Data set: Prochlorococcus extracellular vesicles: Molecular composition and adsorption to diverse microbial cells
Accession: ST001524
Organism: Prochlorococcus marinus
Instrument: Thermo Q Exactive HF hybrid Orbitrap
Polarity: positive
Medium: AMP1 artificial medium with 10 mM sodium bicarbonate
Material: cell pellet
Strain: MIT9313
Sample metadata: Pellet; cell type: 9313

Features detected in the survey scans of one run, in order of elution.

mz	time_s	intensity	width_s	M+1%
346.838	1394	1.9e5	7	-
422.776	1394	1.9e5	9	-
360.814	1394	1.7e5	8	-
634.704	1394	1.7e5	9	-
406.776	1394	1.6e5	5	-
628.734	1394	1.6e5	5	-
592.777	1394	1.6e5	7	-
594.711	1394	1.5e5	9	-
632.680	1394	1.5e5	4	-
164.082	1394	1.4e5	5	-
246.882	1394	1.4e5	5	-
298.813	1395	6.4e5	10	-
102.128	1395	3.6e5	116	-
274.858	1395	2.7e5	11	-
86.061	1395	2.4e5	116	-
466.778	1395	2.0e5	8	-
300.811	1395	1.9e5	8	-
164.898	1395	1.8e5	9	-
260.858	1395	4.4e5	10	-
472.772	1395	2.7e5	10	-
219.929	1395	2.7e5	18	-
408.800	1395	1.9e5	9	-
391.829	1395	1.7e5	9	-
256.860	1395	1.6e5	8	-
606.753	1395	1.1e5	5	-
204.916	1396	6.6e5	18	-
340.830	1396	6.1e5	12	-
96.928	1396	6.0e5	14	-
128.118	1396	5.8e5	9	-
406.802	1396	4.8e5	13	-
126.103	1396	4.5e5	73	-
144.077	1396	3.4e5	114	-
118.123	1396	3.4e5	117	-
142.098	1396	2.5e5	108	-
99.075	1396	2.3e5	115	-
89.071	1396	1.9e5	107	-
342.828	1396	1.9e5	9	-
138.103	1396	1.7e5	104	-
380.823	1396	1.6e5	9	-
137.947	1396	1.3e5	15	-
242.284	1396	1.3e5	20	-
115.557	1396	1.0e5	33	-
230.913	1397	2.7e5	17	-
234.869	1397	2.2e5	13	-
224.128	1397	1.5e5	105	-
150.103	1397	1.3e5	103	-
356.805	1397	1.3e5	9	-
202.109	1397	1.2e5	101	-
215.973	1397	1.2e5	17	-
138.919	1397	1.1e5	8	-
192.913	1397	1.1e5	8	-
276.856	1397	9.5e4	8	-
152.924	1397	8.3e4	12	-
232.910	1397	8.1e4	8	-
116.082	1398	2.4e5	119	-
133.076	1398	2.4e5	112	-
103.051	1398	1.2e5	103	-
195.121	1398	1.1e5	102	-
246.887	1398	1.0e5	11	-
113.091	1398	9.5e4	101	-
177.973	1398	8.7e4	12	-
178.936	1398	6.5e4	7	-
165.071	1399	4.5e5	18	-
125.082	1399	4.2e5	117	-
179.007	1399	2.3e5	19	-
136.950	1399	2.2e5	32	-
138.944	1399	2.0e5	16	-
100.087	1399	1.5e5	104	-
150.066	1399	9.7e4	100	-
164.941	1399	8.3e4	7	-
125.090	1399	6.8e4	15	-
163.098	1400	2.3e5	117	-
153.958	1400	1.6e5	21	-
316.875	1400	1.0e5	21	-
154.918	1400	7.6e4	10	-
152.920	1401	3.1e5	14	-
148.967	1401	2.3e5	30	-
300.901	1401	2.2e5	34	-
139.087	1401	1.5e5	106	-
165.064	1401	1.3e5	6	-
178.903	1401	1.3e5	12	-
234.929	1401	1.0e5	25	-
104.082	1401	8.2e4	26	-
173.082	1401	8.2e4	98	-
113.082	1401	7.4e4	26	-
276.886	1401	7.1e4	29	-
234.077	1401	6.3e4	31	-
150.001	1402	1.5e5	45	-
235.963	1402	1.2e5	22	-
191.028	1402	9.9e4	37	-
137.980	1403	5.7e5	21	14
165.030	1403	2.6e5	46	-
260.908	1403	1.1e5	26	-
99.069	1403	6.6e4	96	-
124.004	1404	2.4e5	48	-
84.056	1404	2.2e5	121	-
120.102	1404	6.0e4	96	-
164.033	1405	2.0e5	34	-
106.087	1405	1.0e5	102	-
137.984	1406	5.5e5	45	-
96.958	1406	7.0e4	28	-
181.004	1406	6.9e4	12	-
238.926	1406	6.7e4	41	-
268.893	1407	6.6e4	23	-
166.097	1408	2.3e5	109	-
514.791	1409	6.6e4	12	-
686.726	1409	5.5e4	9	-
179.010	1410	1.6e5	53	-
177.114	1410	7.7e4	103	-
498.817	1410	6.4e4	22	-
432.845	1412	1.2e5	20	-
416.871	1414	1.1e5	22	-
86.084	1414	6.2e4	35	-
350.899	1415	1.8e5	24	31
366.873	1415	1.4e5	31	-
284.927	1416	3.3e5	37	27
131.118	1416	1.4e5	104	-
302.898	1416	7.6e4	30	-
450.844	1416	6.2e4	28	-
285.961	1417	8.4e4	66	-
384.871	1418	9.7e4	33	-
286.924	1419	1.0e5	30	-
85.051	1420	9.6e4	92	-
102.055	1420	5.8e4	96	-
90.055	1421	8.4e4	101	-
95.061	1422	4.0e5	118	-
128.082	1422	3.3e5	110	-
244.935	1422	1.5e5	60	-
218.955	1423	2.6e5	71	-
96.056	1423	2.3e5	113	-
139.098	1423	1.5e5	103	-
368.897	1423	1.4e5	48	-
243.207	1423	1.2e5	94	-
166.046	1423	1.1e5	101	-
220.953	1423	7.2e4	53	-
129.102	1424	6.8e4	94	-
207.073	1424	5.5e4	90	-
303.926	1426	8.9e4	64	-
260.911	1426	8.5e4	14	-
165.077	1426	7.6e4	8	-
118.065	1427	3.2e5	86	-
302.925	1427	2.2e5	83	-
369.898	1427	6.4e4	49	-
171.113	1428	5.3e5	107	-
139.061	1428	9.1e4	98	-
150.077	1428	7.7e4	98	-
152.082	1429	3.3e5	120	-
114.066	1430	3.4e5	116	-
370.894	1430	6.2e4	53	-
137.082	1431	5.4e5	111	-
167.093	1431	1.7e5	106	-
170.092	1431	1.4e5	106	-
182.092	1431	9.5e4	99	-
104.090	1431	6.0e4	24	-
288.924	1431	5.8e4	62	-
219.989	1432	5.7e5	96	26
128.118	1432	1.4e5	10	-
139.073	1432	5.8e4	82	-
219.956	1432	7.9e4	64	-
163.123	1432	7.8e4	98	-
146.117	1432	6.3e4	97	-
138.066	1433	3.8e5	115	-
191.104	1433	8.0e4	98	-
153.077	1434	2.1e5	112	-
120.056	1434	9.5e4	101	-
91.055	1435	7.2e4	94	-
113.060	1435	5.9e4	93	-
169.097	1435	5.7e4	94	-
114.103	1435	5.5e4	93	-
304.922	1437	9.1e4	69	-
101.035	1437	1.2e5	103	-
96.045	1439	2.0e5	107	-
97.040	1439	1.7e5	109	-
104.071	1440	4.5e5	102	-
149.082	1440	3.4e5	114	-
152.036	1441	2.8e5	92	-
169.072	1443	5.6e4	96	-
176.093	1444	5.4e5	106	-
142.061	1444	5.0e5	103	-
221.987	1444	1.7e5	94	-
135.067	1444	1.6e5	104	-
100.113	1445	6.2e5	109	-
86.072	1445	2.5e5	113	-
85.040	1445	1.2e5	103	-
142.054	1445	1.1e5	93	-
239.139	1445	7.3e4	93	-
260.912	1446	7.2e4	47	-
116.107	1447	9.8e4	103	-
190.108	1447	6.7e4	97	-
289.958	1449	9.3e4	93	-
111.079	1449	5.9e4	75	-
270.279	1450	2.5e5	94	-
228.196	1450	7.2e4	96	-
304.960	1451	6.0e4	78	-
128.118	1452	3.1e5	4	-
87.092	1452	2.9e5	6	-
86.084	1452	7.0e4	30	-
171.088	1452	6.6e4	93	-
113.046	1453	5.7e4	31	-
238.951	1454	1.4e5	76	-
195.032	1454	7.1e4	93	-
84.045	1454	6.9e4	99	-
237.954	1455	1.4e5	76	-
305.957	1455	5.8e4	78	-
237.001	1456	2.3e5	83	-
223.987	1456	2.0e5	86	-
222.024	1456	1.9e5	89	-
158.154	1456	1.2e5	103	-
319.937	1456	8.5e4	76	-
184.037	1456	8.3e4	94	-
236.953	1457	3.5e5	77	-
223.021	1457	2.4e5	86	-
303.959	1457	1.3e5	78	-
261.946	1457	1.3e5	91	-
125.045	1457	1.1e5	93	-
126.078	1459	8.5e4	93	-
100.040	1459	8.3e4	98	-
179.997	1461	8.7e4	88	-
129.070	1462	6.6e4	94	-
126.041	1463	9.2e4	94	-
115.059	1463	7.7e4	75	-
239.965	1464	8.2e4	78	-
184.075	1465	2.2e5	93	-
267.976	1465	1.5e5	89	-
225.984	1465	6.8e4	87	-
193.057	1465	1.9e5	95	-
195.974	1466	1.8e5	89	-
87.092	1467	2.4e5	4	-
128.118	1467	2.1e5	4	-
110.060	1467	1.0e5	103	-
183.073	1467	6.5e4	86	-
586.904	1467	5.9e4	73	-
396.970	1467	5.7e4	45	-
115.087	1468	2.1e5	108	-
117.070	1468	6.0e4	95	-
88.076	1469	6.1e5	115	-
94.066	1469	2.0e5	111	-
112.062	1469	1.0e5	24	-
139.123	1469	6.1e4	98	-
137.071	1470	1.0e5	102	-
112.076	1470	7.7e4	98	-
216.085	1470	7.1e4	32	-
231.116	1471	2.1e5	78	20
140.067	1471	1.4e5	92	-
141.085	1471	9.3e4	98	-
163.133	1472	2.6e5	115	-
100.076	1472	2.5e5	112	-
254.966	1472	7.7e4	57	-
193.063	1473	2.3e5	93	-
215.093	1473	1.7e5	34	-
175.098	1473	1.5e5	104	-
180.159	1473	9.1e4	99	-
153.113	1473	7.7e4	11	-
119.090	1474	3.5e5	109	10
130.086	1474	3.1e5	115	-
124.051	1474	9.4e4	99	-
110.009	1474	7.3e4	93	-
157.097	1474	5.9e4	95	-
88.113	1474	5.8e4	93	-
127.087	1475	3.1e5	117	-
111.067	1475	2.7e5	106	-
161.082	1475	1.0e5	101	-
125.108	1475	8.7e4	98	-
226.180	1475	5.9e4	93	-
165.051	1476	4.5e5	93	-
131.082	1476	1.3e5	103	-
155.081	1476	9.7e4	99	-
128.071	1476	6.0e4	94	-
126.066	1477	6.2e5	116	-
208.039	1477	3.1e5	93	-
143.081	1477	1.4e5	104	-
167.048	1477	7.9e4	89	-
295.978	1477	6.3e4	61	-
111.056	1478	5.3e5	120	7
145.097	1478	1.7e5	110	-
180.061	1478	1.6e5	93	-
148.087	1478	1.6e5	106	-
318.112	1478	1.5e5	34	-
100.025	1478	8.3e4	93	-
212.981	1478	6.3e4	32	-
102.067	1479	4.2e5	118	-
148.097	1479	9.4e4	101	-
102.092	1479	7.2e4	98	-
82.014	1480	4.0e5	94	-
117.066	1480	2.9e5	117	-
142.111	1480	1.9e5	110	-
127.050	1480	1.3e5	106	-
124.038	1480	9.7e4	92	-
213.098	1480	7.8e4	95	-
181.170	1480	7.6e4	98	-
179.126	1480	7.5e4	96	-
152.031	1480	6.4e4	92	-
128.118	1480	2.9e5	4	-
338.342	1480	2.1e5	35	-
195.088	1480	6.9e4	96	-
100.051	1481	4.8e5	115	-
108.056	1481	2.2e5	107	-
88.051	1481	1.9e5	107	-
154.061	1481	8.0e4	99	-
114.055	1481	7.8e4	97	-
112.051	1482	3.4e5	109	-
179.093	1482	1.8e5	118	-
238.988	1483	2.7e5	69	-
314.001	1483	2.3e5	69	-
143.011	1483	1.3e5	91	-
198.185	1483	7.4e4	77	-
87.067	1483	6.1e4	93	-
167.068	1484	3.8e5	93	-
97.992	1485	5.3e5	93	-
127.062	1485	1.9e5	106	-
155.982	1485	1.4e5	65	-
189.062	1485	1.3e5	92	-
328.978	1485	7.8e4	64	-
537.166	1485	5.6e4	91	-
171.149	1486	3.8e5	113	-
149.023	1486	9.9e4	69	-
203.007	1486	7.7e4	77	-
199.006	1487	2.0e5	69	-
226.021	1487	1.6e5	73	-
178.098	1487	9.1e4	102	-
194.104	1487	7.2e4	97	-
166.071	1488	4.1e5	93	-
167.013	1488	3.8e5	93	-
144.982	1488	2.6e5	105	-
210.072	1488	1.2e5	93	-
184.029	1488	9.0e4	79	-
209.026	1488	6.8e4	46	-
207.992	1488	6.5e4	90	-
169.108	1488	6.1e4	97	-
140.021	1489	2.3e5	93	-
168.077	1489	1.2e5	106	-
284.988	1489	1.1e5	62	-
271.008	1489	1.0e5	67	-
394.007	1489	8.1e4	50	-
84.012	1489	7.1e4	90	-
239.021	1490	6.6e5	56	-
253.965	1490	2.9e5	69	-
129.077	1490	2.1e5	110	-
250.988	1490	1.8e5	93	-
391.284	1490	1.4e5	69	36
146.980	1490	1.3e5	100	-
276.196	1490	1.3e5	97	-
98.061	1490	1.2e5	105	-
528.354	1490	8.1e4	92	-
229.191	1490	6.5e4	93	-
225.021	1491	6.3e5	76	-
183.028	1491	5.8e5	76	-
124.044	1491	5.7e5	93	-
136.062	1491	5.5e5	112	-
178.123	1491	5.2e5	115	-
182.031	1491	5.0e5	79	-
231.983	1491	3.3e5	57	28
239.985	1491	2.8e5	69	-
150.051	1491	1.6e5	93	-
115.051	1491	1.3e5	102	-
228.069	1491	8.5e4	94	-
167.062	1491	6.5e4	93	-
199.180	1491	6.0e4	95	-
201.039	1492	4.8e5	76	14
240.022	1492	2.7e5	52	-
270.011	1492	9.4e4	69	-
454.961	1492	6.9e4	36	-
123.067	1493	4.3e5	104	-
200.042	1493	4.3e5	77	-
314.997	1493	2.1e5	63	-
227.018	1493	1.9e5	70	-
222.057	1493	1.1e5	73	-
212.986	1493	1.0e5	69	-
91.051	1493	9.3e4	98	-
240.986	1493	8.6e4	69	-
126.078	1493	8.1e4	7	-
304.175	1493	7.9e4	77	-
242.020	1493	7.7e4	52	-
154.990	1494	2.8e5	65	-
129.066	1494	1.8e5	109	-
437.997	1494	9.6e4	49	-
523.895	1494	7.3e4	60	-
266.223	1494	6.7e4	97	-
269.010	1494	3.5e5	76	-
223.116	1494	3.2e5	111	-
241.019	1494	2.5e5	55	-
141.066	1494	1.7e5	106	-
352.980	1494	7.1e4	52	-
104.090	1494	5.7e4	14	-
196.017	1495	1.5e5	70	-
140.004	1495	9.0e4	70	-
255.963	1495	7.8e4	68	-
158.015	1495	5.6e4	77	-
194.059	1496	3.0e5	93	-
157.028	1496	1.6e5	93	-
